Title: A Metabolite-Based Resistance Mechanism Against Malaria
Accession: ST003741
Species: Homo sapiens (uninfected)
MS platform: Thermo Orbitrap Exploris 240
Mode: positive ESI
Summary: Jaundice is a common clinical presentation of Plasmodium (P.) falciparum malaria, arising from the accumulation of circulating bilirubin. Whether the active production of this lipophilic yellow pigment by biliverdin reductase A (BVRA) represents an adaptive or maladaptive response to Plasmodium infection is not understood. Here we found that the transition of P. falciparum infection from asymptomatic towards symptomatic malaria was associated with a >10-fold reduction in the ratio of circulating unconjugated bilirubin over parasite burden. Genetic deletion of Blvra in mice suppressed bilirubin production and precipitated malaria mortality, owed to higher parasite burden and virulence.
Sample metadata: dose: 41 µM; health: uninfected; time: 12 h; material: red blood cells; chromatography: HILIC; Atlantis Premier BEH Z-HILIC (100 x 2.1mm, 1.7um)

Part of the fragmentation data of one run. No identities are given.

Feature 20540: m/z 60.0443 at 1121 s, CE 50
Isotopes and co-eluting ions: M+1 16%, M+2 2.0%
ions = [(60.0444, 100), (43.0178, 30), (42.0338, 1)]

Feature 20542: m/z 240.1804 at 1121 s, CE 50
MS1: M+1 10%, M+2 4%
ions = [(112.2448, 100), (103.8938, 92), (85.8924, 86)]

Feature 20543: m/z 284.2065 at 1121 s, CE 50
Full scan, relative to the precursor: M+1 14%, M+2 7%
ions = [(188.3704, 100), (268.6765, 99), (79.3508, 97), (184.7269, 90), (96.3603, 89), (58.8575, 89), (131.8685, 84), (69.1413, 80)]

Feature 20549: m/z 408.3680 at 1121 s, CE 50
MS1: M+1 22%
ions = [(289.7282, 100), (98.9971, 87), (60.5137, 85)]

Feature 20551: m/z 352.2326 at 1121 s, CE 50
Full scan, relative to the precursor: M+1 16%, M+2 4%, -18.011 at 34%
ions = [(58.5580, 100), (92.2064, 81), (101.0306, 75)]

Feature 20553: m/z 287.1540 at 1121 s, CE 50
ions = [(177.0678, 100), (180.0808, 70), (97.0050, 51), (111.0209, 42), (114.1440, 27), (64.0291, 23)]

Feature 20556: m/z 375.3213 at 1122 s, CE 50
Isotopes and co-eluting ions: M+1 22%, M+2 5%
ions = [(358.4447, 100), (50.5964, 92), (136.7004, 85), (170.9420, 79), (171.4897, 77), (50.6702, 75), (329.4353, 73), (149.0810, 73), (256.6411, 69)]

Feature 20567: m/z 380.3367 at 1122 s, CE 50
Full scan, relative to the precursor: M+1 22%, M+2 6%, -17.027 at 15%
ions = [(62.5351, 100), (114.7126, 96), (307.9479, 89), (50.8903, 85), (89.6550, 82), (248.1715, 80)]

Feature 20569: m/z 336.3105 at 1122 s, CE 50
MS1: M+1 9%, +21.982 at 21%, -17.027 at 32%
ions = [(149.2070, 100), (64.4084, 93)]

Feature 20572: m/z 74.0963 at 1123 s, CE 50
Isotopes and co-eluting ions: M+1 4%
ions = [(74.0964, 100), (46.0651, 11)]

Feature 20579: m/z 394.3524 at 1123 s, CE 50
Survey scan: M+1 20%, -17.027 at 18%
ions = [(127.0295, 100), (323.2585, 95), (351.2069, 77), (58.9045, 70)]

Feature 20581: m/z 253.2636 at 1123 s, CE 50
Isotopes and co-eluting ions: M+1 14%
ions = [(253.2645, 100), (244.0418, 20), (145.4427, 19)]

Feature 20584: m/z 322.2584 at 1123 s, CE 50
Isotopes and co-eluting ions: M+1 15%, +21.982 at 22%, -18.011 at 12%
ions = [(73.5178, 100), (275.6479, 91), (56.0725, 87)]

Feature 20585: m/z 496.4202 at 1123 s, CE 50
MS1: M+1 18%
ions = [(89.0599, 100), (57.1413, 66), (92.7810, 65), (86.8986, 61), (201.9737, 61), (71.1816, 59), (102.1541, 59), (111.6508, 58)]

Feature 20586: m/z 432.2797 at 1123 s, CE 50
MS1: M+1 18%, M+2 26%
ions = [(89.0598, 100), (395.6906, 64), (124.0841, 54)]

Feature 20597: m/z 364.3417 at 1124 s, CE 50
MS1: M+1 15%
ions = [(296.6938, 100), (110.6409, 96), (155.1824, 91), (86.9327, 90), (95.3576, 88)]

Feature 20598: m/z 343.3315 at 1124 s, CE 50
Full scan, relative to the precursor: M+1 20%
ions = [(112.3964, 100), (285.0623, 88), (77.8181, 82), (60.1643, 79), (74.7575, 79)]

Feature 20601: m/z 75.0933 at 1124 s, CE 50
ions = [(47.0684, 100), (46.0650, 99), (40.0608, 36), (40.5105, 34), (66.5422, 31)]

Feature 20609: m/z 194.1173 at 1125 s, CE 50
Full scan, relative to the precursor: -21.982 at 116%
ions = [(135.0443, 100), (194.1182, 85), (131.1012, 22), (58.0555, 22)]

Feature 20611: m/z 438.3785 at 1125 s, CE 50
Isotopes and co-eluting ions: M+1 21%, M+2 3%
ions = [(56.4389, 100), (99.6687, 90), (382.5319, 90), (307.7223, 85), (101.8417, 84), (54.0305, 83), (331.0852, 82), (160.7949, 80), (58.6989, 78)]

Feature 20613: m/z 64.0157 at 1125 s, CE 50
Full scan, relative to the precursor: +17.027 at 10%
ions = [(50.0958, 100), (55.8991, 92)]

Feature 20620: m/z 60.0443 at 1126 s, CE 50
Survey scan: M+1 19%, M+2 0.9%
ions = [(60.0444, 100), (43.0178, 31), (42.0338, 1)]

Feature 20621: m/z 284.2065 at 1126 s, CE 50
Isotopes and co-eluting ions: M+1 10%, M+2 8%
ions = [(89.0597, 100), (181.4393, 90), (110.3872, 88), (66.3641, 85), (87.1834, 84)]

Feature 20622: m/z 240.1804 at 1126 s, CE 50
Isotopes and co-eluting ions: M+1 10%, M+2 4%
ions = [(60.9598, 100), (98.3967, 99), (66.4230, 90), (142.8018, 89), (80.3185, 88), (59.1211, 83), (57.2650, 79)]

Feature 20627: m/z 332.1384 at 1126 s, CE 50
ions = [(91.0542, 100), (58.0651, 44), (240.2685, 24), (57.0699, 1)]

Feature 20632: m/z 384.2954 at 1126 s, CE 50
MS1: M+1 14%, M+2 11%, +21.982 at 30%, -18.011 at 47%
ions = [(70.0258, 100), (55.3395, 83), (59.6688, 81)]

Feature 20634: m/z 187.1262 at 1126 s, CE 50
ions = [(154.5152, 100), (88.0210, 87), (142.7746, 87), (54.3710, 83), (66.0929, 82)]

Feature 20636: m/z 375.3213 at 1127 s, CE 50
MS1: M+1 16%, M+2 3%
ions = [(323.9998, 100), (93.9490, 98), (113.1214, 91), (260.1401, 89)]

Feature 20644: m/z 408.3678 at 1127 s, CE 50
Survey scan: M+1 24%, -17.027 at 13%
ions = [(205.5451, 100), (266.7040, 90)]

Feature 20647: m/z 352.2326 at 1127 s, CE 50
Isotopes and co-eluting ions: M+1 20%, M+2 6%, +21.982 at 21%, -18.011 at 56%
ions = [(93.2816, 100), (73.3296, 91), (63.5967, 89), (160.5016, 84), (125.2456, 81), (174.0614, 80), (144.2065, 76)]

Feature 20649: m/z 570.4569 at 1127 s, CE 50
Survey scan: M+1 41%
ions = [(212.8374, 100), (166.8153, 86), (331.1293, 86), (89.0597, 84)]

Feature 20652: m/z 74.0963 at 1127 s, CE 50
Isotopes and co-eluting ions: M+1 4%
ions = [(74.0964, 100), (46.0651, 10)]

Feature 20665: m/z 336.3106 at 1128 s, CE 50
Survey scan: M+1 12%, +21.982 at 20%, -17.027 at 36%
ions = [(121.0310, 100), (135.4949, 94), (61.6215, 93), (116.5563, 91), (59.5352, 89)]

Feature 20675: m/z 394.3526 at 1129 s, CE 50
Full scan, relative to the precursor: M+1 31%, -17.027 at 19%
ions = [(394.3483, 100), (102.8972, 83), (88.7109, 78), (51.7413, 77), (185.7277, 77)]

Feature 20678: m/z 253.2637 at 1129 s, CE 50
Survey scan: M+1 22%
ions = [(253.2635, 100), (85.0762, 29), (109.6833, 18), (208.6673, 17), (69.6222, 16)]

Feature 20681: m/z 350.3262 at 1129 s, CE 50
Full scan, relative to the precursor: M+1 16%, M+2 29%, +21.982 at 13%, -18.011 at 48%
ions = [(75.9494, 100), (51.9860, 95)]

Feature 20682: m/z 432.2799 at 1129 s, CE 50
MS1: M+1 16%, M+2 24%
ions = [(56.0484, 100), (211.3115, 91), (146.6365, 90)]

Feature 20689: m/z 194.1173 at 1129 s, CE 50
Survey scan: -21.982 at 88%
ions = [(135.0440, 100), (194.1175, 43), (58.0653, 30), (107.0496, 23)]

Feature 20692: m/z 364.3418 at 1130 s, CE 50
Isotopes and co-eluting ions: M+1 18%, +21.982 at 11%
ions = [(330.9507, 100), (68.2405, 93), (98.4436, 92), (73.5179, 87), (50.8611, 86), (59.8453, 84)]

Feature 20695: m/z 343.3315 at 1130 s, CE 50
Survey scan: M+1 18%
ions = [(229.7869, 100), (128.6131, 92), (247.3987, 88), (95.2842, 83), (98.6484, 80)]

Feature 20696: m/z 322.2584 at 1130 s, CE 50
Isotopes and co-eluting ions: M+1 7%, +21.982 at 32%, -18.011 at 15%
ions = [(60.0115, 100), (55.3943, 93), (293.6679, 93), (94.2925, 92), (68.6027, 86), (312.9168, 84), (53.9856, 83)]

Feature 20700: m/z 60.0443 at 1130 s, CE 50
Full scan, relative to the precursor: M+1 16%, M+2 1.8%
ions = [(60.0443, 100), (43.0178, 31), (42.0338, 1)]

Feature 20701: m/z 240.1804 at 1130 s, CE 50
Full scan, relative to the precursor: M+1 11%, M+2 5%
ions = [(178.0312, 100), (118.1417, 90)]

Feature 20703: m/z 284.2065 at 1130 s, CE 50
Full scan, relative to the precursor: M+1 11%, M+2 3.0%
ions = [(52.5979, 100), (78.6849, 96), (94.5921, 87), (70.1767, 83), (111.6393, 83), (81.8608, 82)]

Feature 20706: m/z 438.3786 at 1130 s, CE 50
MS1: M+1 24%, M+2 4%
ions = [(89.0597, 100), (52.2179, 82), (142.5780, 72), (330.7476, 68), (112.4396, 68), (81.4122, 67), (130.8368, 67), (65.7390, 66)]

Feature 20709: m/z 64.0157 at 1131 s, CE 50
ions = [(51.3153, 100), (40.2704, 95), (49.6637, 93)]

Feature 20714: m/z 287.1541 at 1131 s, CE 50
ions = [(177.0666, 100), (180.0812, 83), (97.0049, 35), (181.0888, 31), (81.0697, 31), (111.0204, 24), (97.0167, 22), (65.0618, 19)]

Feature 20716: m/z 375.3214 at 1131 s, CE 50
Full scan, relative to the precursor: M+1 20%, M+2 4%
ions = [(228.4288, 100), (53.3779, 99), (82.8802, 98), (164.2395, 91), (155.3268, 88)]

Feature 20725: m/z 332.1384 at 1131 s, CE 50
ions = [(91.0541, 100), (58.0651, 39), (240.2686, 24)]

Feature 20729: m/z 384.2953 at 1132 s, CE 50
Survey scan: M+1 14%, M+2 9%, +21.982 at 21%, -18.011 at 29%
ions = [(174.0476, 100), (153.4071, 85), (115.1602, 81), (72.5040, 79), (136.6364, 78), (67.9076, 76)]

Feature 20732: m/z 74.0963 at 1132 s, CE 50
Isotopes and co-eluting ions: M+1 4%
ions = [(74.0964, 100), (46.0651, 11)]

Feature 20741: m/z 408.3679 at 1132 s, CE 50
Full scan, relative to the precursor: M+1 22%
ions = [(55.7859, 100), (121.5157, 98), (54.8988, 94), (74.1844, 87), (96.1246, 85)]

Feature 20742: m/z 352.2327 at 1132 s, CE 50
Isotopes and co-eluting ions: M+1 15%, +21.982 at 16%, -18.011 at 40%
ions = [(81.2831, 100), (253.4178, 95), (155.2222, 91), (77.3378, 91), (122.8593, 91), (83.6160, 89), (187.2115, 87), (174.8390, 77)]

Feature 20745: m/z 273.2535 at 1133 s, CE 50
ions = [(180.0813, 100), (167.0728, 51), (227.1854, 37), (172.1244, 31)]

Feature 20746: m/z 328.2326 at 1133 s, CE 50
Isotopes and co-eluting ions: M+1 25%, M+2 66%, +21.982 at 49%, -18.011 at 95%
ions = [(316.9420, 100), (147.8565, 90), (180.8420, 89), (115.5004, 85)]

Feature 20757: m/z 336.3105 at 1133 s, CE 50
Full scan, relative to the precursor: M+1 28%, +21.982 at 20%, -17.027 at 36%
ions = [(94.7287, 100), (78.3080, 98), (139.8748, 87), (220.6540, 83), (60.9139, 81), (81.5355, 80), (105.8411, 78)]

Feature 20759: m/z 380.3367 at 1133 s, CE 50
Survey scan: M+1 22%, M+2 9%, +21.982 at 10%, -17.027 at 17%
ions = [(275.2322, 100), (153.0898, 98), (79.9359, 95), (123.9235, 88)]

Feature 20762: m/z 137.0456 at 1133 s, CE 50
ions = [(137.0453, 100), (63.2434, 14), (97.3649, 12), (69.5565, 12), (47.3596, 12), (57.4835, 12), (48.9637, 12), (53.6370, 11)]

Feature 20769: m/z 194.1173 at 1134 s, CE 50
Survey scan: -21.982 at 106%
ions = [(135.0439, 100), (194.1180, 61), (107.0492, 35), (58.0651, 27), (77.9098, 17)]

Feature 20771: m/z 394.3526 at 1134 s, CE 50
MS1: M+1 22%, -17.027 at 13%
ions = [(57.7857, 100), (216.8032, 92), (96.1143, 89), (52.2182, 83)]

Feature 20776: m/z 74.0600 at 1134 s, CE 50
ions = [(46.0651, 100)]

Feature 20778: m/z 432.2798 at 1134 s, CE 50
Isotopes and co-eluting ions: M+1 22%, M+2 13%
ions = [(61.9419, 100), (84.5088, 98), (78.6036, 93), (65.9598, 89), (308.0773, 87)]

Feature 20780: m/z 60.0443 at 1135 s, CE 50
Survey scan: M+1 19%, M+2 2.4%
ions = [(60.0443, 100), (43.0178, 31), (42.0337, 1)]

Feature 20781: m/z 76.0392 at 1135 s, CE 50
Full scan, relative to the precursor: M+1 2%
ions = [(76.0393, 100), (58.9841, 63)]

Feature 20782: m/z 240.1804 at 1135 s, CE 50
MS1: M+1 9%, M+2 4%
ions = [(107.1517, 100), (76.5410, 97), (95.1933, 92), (105.2332, 86), (120.5248, 79), (60.3907, 71)]

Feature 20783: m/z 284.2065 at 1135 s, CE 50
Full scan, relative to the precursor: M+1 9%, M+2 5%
ions = [(164.9643, 100), (89.4139, 93), (62.9197, 91), (177.3973, 90), (164.3577, 90), (133.1872, 86)]

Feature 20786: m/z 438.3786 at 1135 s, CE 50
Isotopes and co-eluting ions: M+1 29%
ions = [(89.0598, 100), (52.5385, 47), (51.2103, 47), (102.4176, 42)]

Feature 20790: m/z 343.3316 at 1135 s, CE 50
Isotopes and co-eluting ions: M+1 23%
ions = [(90.9932, 100), (107.2021, 72), (95.7244, 68), (288.0713, 67)]

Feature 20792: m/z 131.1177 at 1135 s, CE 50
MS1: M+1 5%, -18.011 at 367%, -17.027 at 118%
ions = [(131.1178, 100), (40.1316, 16)]

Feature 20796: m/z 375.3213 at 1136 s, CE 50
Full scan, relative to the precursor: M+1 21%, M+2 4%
ions = [(67.5767, 100), (195.7634, 88), (53.8108, 85), (55.3697, 83), (67.1233, 81)]

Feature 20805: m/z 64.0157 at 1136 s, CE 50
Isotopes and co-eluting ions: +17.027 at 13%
ions = [(59.1211, 100), (41.9582, 84), (40.3215, 83), (41.4244, 80)]

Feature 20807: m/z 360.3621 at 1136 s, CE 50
ions = [(91.0544, 100), (360.3651, 71), (58.0650, 39), (327.0106, 35), (287.3035, 34), (51.8998, 31)]

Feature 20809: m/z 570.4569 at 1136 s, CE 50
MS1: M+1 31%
ions = [(89.0599, 100), (126.2536, 87), (102.5219, 80), (553.7413, 80), (96.8096, 79), (63.4059, 76), (287.7062, 76), (228.4357, 73)]

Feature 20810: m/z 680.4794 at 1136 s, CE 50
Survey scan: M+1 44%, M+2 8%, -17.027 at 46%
ions = [(117.6128, 100), (174.5226, 93), (184.0296, 92), (144.9282, 91)]

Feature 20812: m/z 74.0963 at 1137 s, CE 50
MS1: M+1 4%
ions = [(74.0964, 100), (46.0651, 11)]

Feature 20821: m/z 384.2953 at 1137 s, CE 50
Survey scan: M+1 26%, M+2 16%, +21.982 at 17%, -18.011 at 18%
ions = [(59.0492, 100), (71.9327, 93), (111.3679, 90), (181.0465, 88), (117.4558, 87), (111.4857, 87)]

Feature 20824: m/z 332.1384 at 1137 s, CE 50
ions = [(91.0542, 100), (58.0651, 40), (240.2687, 26), (57.0699, 1)]

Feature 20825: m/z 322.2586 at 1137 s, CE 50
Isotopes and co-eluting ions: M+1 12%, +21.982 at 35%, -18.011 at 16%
ions = [(50.9757, 100), (94.8732, 96), (288.9192, 89), (61.9426, 86)]

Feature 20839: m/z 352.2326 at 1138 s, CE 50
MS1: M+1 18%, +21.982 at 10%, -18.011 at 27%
ions = [(344.2761, 100), (76.0445, 87), (99.9139, 85), (80.6867, 82)]

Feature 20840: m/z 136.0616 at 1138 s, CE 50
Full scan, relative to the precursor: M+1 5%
ions = [(136.0618, 100), (49.1209, 10)]

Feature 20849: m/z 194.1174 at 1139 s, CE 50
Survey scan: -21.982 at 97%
ions = [(135.0440, 100), (194.1175, 38), (58.0650, 22), (100.8462, 21), (128.1849, 19), (49.2234, 18)]

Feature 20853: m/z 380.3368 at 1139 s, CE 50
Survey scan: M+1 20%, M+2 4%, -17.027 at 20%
ions = [(79.8451, 100), (77.5898, 84), (151.0986, 84), (70.5394, 83), (284.5172, 83), (62.3107, 82), (328.1707, 81), (113.6284, 81), (89.6735, 80), (135.6509, 79)]

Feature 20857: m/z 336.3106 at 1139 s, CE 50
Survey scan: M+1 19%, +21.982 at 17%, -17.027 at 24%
ions = [(98.0898, 100), (85.7752, 93)]

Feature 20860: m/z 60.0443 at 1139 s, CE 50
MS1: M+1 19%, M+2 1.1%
ions = [(60.0443, 100), (43.0178, 32), (42.0337, 1)]

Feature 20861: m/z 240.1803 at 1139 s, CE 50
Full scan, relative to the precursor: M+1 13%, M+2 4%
ions = [(101.3824, 100), (72.3361, 93), (157.2590, 89), (58.7331, 88), (62.2888, 88), (132.0178, 87), (238.0900, 86)]

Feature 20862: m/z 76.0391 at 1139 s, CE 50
ions = [(76.0391, 100), (52.0624, 40)]

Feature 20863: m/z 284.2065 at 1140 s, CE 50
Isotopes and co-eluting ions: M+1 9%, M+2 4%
ions = [(89.0602, 100), (143.6694, 99), (73.4008, 92), (61.4586, 88), (52.3945, 79)]

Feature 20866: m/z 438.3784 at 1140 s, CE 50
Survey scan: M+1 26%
ions = [(89.0600, 100), (58.9774, 38), (303.1079, 35), (335.3419, 34)]

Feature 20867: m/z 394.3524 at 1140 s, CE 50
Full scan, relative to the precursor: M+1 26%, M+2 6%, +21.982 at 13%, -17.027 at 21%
ions = [(137.0973, 100), (54.0730, 99), (316.9085, 92), (123.9363, 88)]

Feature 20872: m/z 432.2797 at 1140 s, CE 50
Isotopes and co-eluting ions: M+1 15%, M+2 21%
ions = [(89.0599, 100), (154.1509, 53), (170.8971, 45), (189.0941, 44)]

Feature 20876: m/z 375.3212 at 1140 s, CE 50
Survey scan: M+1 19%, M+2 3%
ions = [(228.4248, 100), (154.8143, 87), (204.0350, 84), (79.1258, 81), (59.7610, 81), (55.1246, 72)]

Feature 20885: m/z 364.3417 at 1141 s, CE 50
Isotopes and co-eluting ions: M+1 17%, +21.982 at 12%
ions = [(230.4344, 100), (105.3845, 99), (116.8610, 90)]

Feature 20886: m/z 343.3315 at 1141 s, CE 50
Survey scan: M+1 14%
ions = [(137.4683, 100), (203.1339, 93), (130.5282, 88), (164.2594, 86), (97.2394, 85), (105.5555, 85), (102.8440, 84), (228.4333, 83), (152.3536, 83), (66.6630, 83)]

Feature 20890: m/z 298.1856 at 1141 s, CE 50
ions = [(66.5988, 100), (220.3405, 94), (63.8663, 93), (143.1560, 92), (160.3449, 87), (85.3938, 87), (170.9328, 86)]

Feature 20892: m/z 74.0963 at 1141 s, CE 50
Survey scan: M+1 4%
ions = [(74.0964, 100), (46.0651, 10)]

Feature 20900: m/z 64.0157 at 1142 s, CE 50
ions = [(48.3493, 100), (49.6746, 98), (60.7158, 95), (48.6424, 85)]

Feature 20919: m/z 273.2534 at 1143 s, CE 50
ions = [(180.0796, 100), (167.0722, 63), (57.9594, 43)]

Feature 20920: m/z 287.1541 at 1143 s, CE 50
ions = [(180.0802, 100), (177.0678, 87), (97.0052, 61), (181.0883, 40), (81.0697, 27), (135.0232, 21), (88.8708, 20), (260.8954, 19), (53.0640, 19)]

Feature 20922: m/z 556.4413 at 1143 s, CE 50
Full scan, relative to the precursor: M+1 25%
ions = [(89.0596, 100), (87.3485, 59), (347.5107, 58), (110.3022, 58), (101.4145, 55), (95.6141, 53)]

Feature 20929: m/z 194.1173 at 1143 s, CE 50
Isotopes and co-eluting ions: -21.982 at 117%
ions = [(135.0443, 100), (194.1180, 87), (58.0652, 37), (140.6794, 26), (74.7363, 25), (71.7161, 22), (178.5286, 21)]
